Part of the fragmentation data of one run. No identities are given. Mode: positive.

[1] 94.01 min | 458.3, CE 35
193.2 ... 0.235
218.2 ... 0.773
264.0 ... 0.201
371.0 ... 0.150
412.3 ... 0.135
417.5 ... 0.308
439.9 ... 0.191
441.0 ... 1.000
458.5 ... 0.537

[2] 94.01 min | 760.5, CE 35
265.1 ... 0.213
280.1 ... 0.207
357.0 ... 0.372
373.3 ... 0.794
417.4 ... 0.303
494.2 ... 0.311
505.1 ... 0.084
551.3 ... 0.106
639.0 ... 0.108
655.3 ... 0.213
699.2 ... 0.077
725.4 ... 0.280
727.6 ... 0.194
743.3 ... 1.000

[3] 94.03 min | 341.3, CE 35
172.9 ... 0.046
247.2 ... 0.059
259.1 ... 0.044
295.4 ... 0.064
299.1 ... 0.045
303.5 ... 0.047
305.2 ... 0.117
323.3 ... 1.000

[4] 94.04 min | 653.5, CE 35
216.9 ... 0.166
321.1 ... 0.108
368.9 ... 0.138
389.4 ... 0.579
401.3 ... 0.204
413.4 ... 0.485
425.3 ... 0.114
583.9 ... 0.337
599.6 ... 0.080
635.8 ... 1.000

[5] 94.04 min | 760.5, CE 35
372.4 ... 0.041
417.3 ... 0.031
460.5 ... 0.066
503.3 ... 0.141
551.8 ... 0.038
639.2 ... 0.221
688.7 ... 0.111
714.6 ... 0.045
724.3 ... 0.043
743.2 ... 1.000

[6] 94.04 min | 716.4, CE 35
265.3 ... 0.086
287.0 ... 0.157
311.3 ... 0.044
373.3 ... 0.080
400.9 ... 0.056
460.9 ... 0.148
479.1 ... 0.150
593.0 ... 0.054
611.8 ... 0.065
697.4 ... 0.077
698.5 ... 0.061
699.4 ... 1.000

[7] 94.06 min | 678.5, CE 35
265.2 ... 0.219
299.2 ... 0.064
358.8 ... 0.102
485.1 ... 0.103
513.4 ... 0.073
535.5 ... 0.035
557.9 ... 0.042
575.4 ... 0.107
660.8 ... 0.271
661.5 ... 1.000

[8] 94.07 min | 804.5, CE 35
611.1 ... 0.053
695.4 ... 0.045
762.6 ... 0.107
787.4 ... 1.000

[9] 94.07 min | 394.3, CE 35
193.0 ... 0.164
281.0 ... 1.000
335.3 ... 0.239
353.2 ... 0.505
359.1 ... 0.716

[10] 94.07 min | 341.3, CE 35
135.1 ... 0.057
269.0 ... 0.042
312.3 ... 0.042
325.3 ... 1.000

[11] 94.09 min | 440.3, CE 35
158.8 ... 0.159
197.1 ... 0.155
201.1 ... 0.158
237.1 ... 0.365
261.4 ... 0.139
295.2 ... 0.135
315.4 ... 0.229
328.3 ... 0.176
396.4 ... 0.077
405.2 ... 0.150
422.2 ... 1.000

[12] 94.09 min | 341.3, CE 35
150.4 ... 0.051
225.1 ... 0.048
247.3 ... 0.042
249.3 ... 0.030
296.4 ... 0.031
298.4 ... 0.053
315.3 ... 0.035
325.3 ... 1.000

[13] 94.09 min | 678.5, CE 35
182.5 ... 0.100
255.2 ... 0.127
291.5 ... 0.219
305.2 ... 0.270
343.1 ... 0.200
363.6 ... 0.077
368.4 ... 0.267
403.6 ... 0.273
517.6 ... 0.119
533.3 ... 0.046
586.9 ... 0.065
620.2 ... 0.207
660.2 ... 0.218
661.4 ... 1.000

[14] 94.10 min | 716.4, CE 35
366.9 ... 0.052
370.8 ... 0.098
390.9 ... 0.048
394.9 ... 0.060
453.1 ... 0.109
465.2 ... 0.081
593.1 ... 0.159
595.3 ... 0.192
601.2 ... 0.046
611.2 ... 0.040
655.3 ... 0.148
680.2 ... 0.067
685.2 ... 0.040
699.3 ... 1.000

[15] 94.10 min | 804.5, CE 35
232.9 ... 0.192
253.9 ... 1.000
297.1 ... 0.145
463.4 ... 0.327
532.4 ... 0.073
579.6 ... 0.155
635.6 ... 0.569
637.4 ... 0.440
683.5 ... 0.356
776.6 ... 0.246
787.2 ... 0.838

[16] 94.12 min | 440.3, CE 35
145.2 ... 0.438
157.0 ... 0.568
186.0 ... 0.519
190.8 ... 0.532
243.2 ... 1.000
248.0 ... 0.502
252.9 ... 0.606
302.1 ... 0.397
321.7 ... 0.367
357.1 ... 0.875
386.5 ... 0.729
409.5 ... 0.337
421.4 ... 0.331
422.2 ... 0.711

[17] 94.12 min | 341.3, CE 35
123.2 ... 0.061
137.2 ... 0.068
159.1 ... 0.035
187.0 ... 0.063
189.1 ... 0.041
191.2 ... 0.071
225.0 ... 0.100
247.4 ... 0.059
249.3 ... 0.050
273.2 ... 0.073
287.4 ... 0.034
298.0 ... 0.081
307.3 ... 0.044
325.2 ... 1.000

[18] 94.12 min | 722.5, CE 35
291.2 ... 0.129
564.9 ... 0.045
628.0 ... 0.073
661.3 ... 0.166
684.3 ... 0.099
705.5 ... 1.000

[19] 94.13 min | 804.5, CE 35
269.1 ... 0.103
277.2 ... 0.114
353.4 ... 0.112
459.5 ... 0.093
460.9 ... 0.107
473.2 ... 0.070
490.5 ... 0.051
549.5 ... 0.115
683.6 ... 0.184
699.5 ... 0.343
700.6 ... 0.049
716.7 ... 0.222
787.0 ... 0.189
787.6 ... 1.000

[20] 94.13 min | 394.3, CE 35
151.0 ... 0.129
186.9 ... 0.283
198.1 ... 0.097
236.2 ... 0.097
252.0 ... 0.140
307.0 ... 0.395
322.0 ... 0.279
359.3 ... 0.562
376.3 ... 0.297
377.3 ... 1.000

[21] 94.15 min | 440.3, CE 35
167.1 ... 0.081
197.4 ... 0.155
251.2 ... 0.266
259.4 ... 0.112
324.3 ... 0.082
376.4 ... 0.126
381.4 ... 0.129
386.8 ... 0.109
391.0 ... 0.320
404.9 ... 0.196
407.0 ... 0.319
409.3 ... 0.093
422.3 ... 1.000
423.2 ... 0.152

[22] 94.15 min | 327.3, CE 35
143.9 ... 0.068
166.2 ... 0.059
170.6 ... 0.117
194.5 ... 0.059
213.9 ... 0.117
228.1 ... 0.060
244.8 ... 0.089
250.3 ... 0.052
279.1 ... 0.195
292.2 ... 0.096
297.1 ... 0.263
300.5 ... 0.059
310.2 ... 1.000
311.3 ... 0.135

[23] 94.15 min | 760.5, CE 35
282.2 ... 0.079
311.1 ... 0.078
356.8 ... 0.058
373.2 ... 0.067
412.3 ... 0.072
419.3 ... 0.154
492.1 ... 0.048
507.4 ... 0.090
639.5 ... 0.066
660.7 ... 0.037
724.3 ... 0.098
728.3 ... 0.224
742.2 ... 0.215
743.3 ... 1.000

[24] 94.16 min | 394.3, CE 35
224.9 ... 0.335
324.2 ... 1.000
352.3 ... 0.522
358.6 ... 0.616

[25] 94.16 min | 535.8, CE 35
213.0 ... 0.284
313.5 ... 0.322
317.4 ... 0.695
357.5 ... 0.199
362.2 ... 0.300
374.1 ... 0.266
384.9 ... 0.266
489.0 ... 0.254
494.2 ... 0.282
499.4 ... 0.881
500.4 ... 0.350
517.5 ... 1.000
518.2 ... 0.855

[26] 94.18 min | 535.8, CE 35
239.1 ... 0.165
256.2 ... 0.388
302.3 ... 0.077
320.6 ... 0.187
398.2 ... 0.163
414.7 ... 0.085
433.3 ... 0.377
459.9 ... 0.140
489.3 ... 0.195
505.2 ... 0.216
515.0 ... 1.000
517.0 ... 0.198

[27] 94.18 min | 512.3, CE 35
211.1 ... 0.120
269.0 ... 0.547
359.7 ... 0.149
371.3 ... 0.301
438.7 ... 0.345
449.1 ... 0.521
463.1 ... 0.434
475.9 ... 0.205
477.4 ... 0.222
494.7 ... 0.630
495.6 ... 1.000

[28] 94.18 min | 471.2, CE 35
218.0 ... 0.335
225.8 ... 0.059
233.9 ... 0.063
267.0 ... 0.054
318.0 ... 0.077
331.1 ... 0.113
384.6 ... 0.057
405.1 ... 0.069
412.2 ... 0.057
426.5 ... 0.139
430.2 ... 1.000
435.3 ... 0.115
446.8 ... 0.170
453.2 ... 0.114

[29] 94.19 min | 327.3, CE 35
139.7 ... 0.043
140.9 ... 0.055
155.2 ... 0.073
182.1 ... 0.066
213.1 ... 0.071
227.9 ... 0.066
249.2 ... 0.075
250.7 ... 0.130
279.0 ... 0.146
286.9 ... 0.037
292.3 ... 0.230
297.3 ... 0.242
310.3 ... 1.000
311.1 ... 0.077

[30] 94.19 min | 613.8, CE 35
219.3 ... 0.486
455.5 ... 0.238
506.4 ... 0.112
554.0 ... 0.177
562.4 ... 0.102
567.7 ... 1.000
572.6 ... 0.216
596.3 ... 0.357

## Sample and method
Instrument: LTQ-FT (Thermo Fisher Scientific)
Sample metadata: blank or medium control
Title: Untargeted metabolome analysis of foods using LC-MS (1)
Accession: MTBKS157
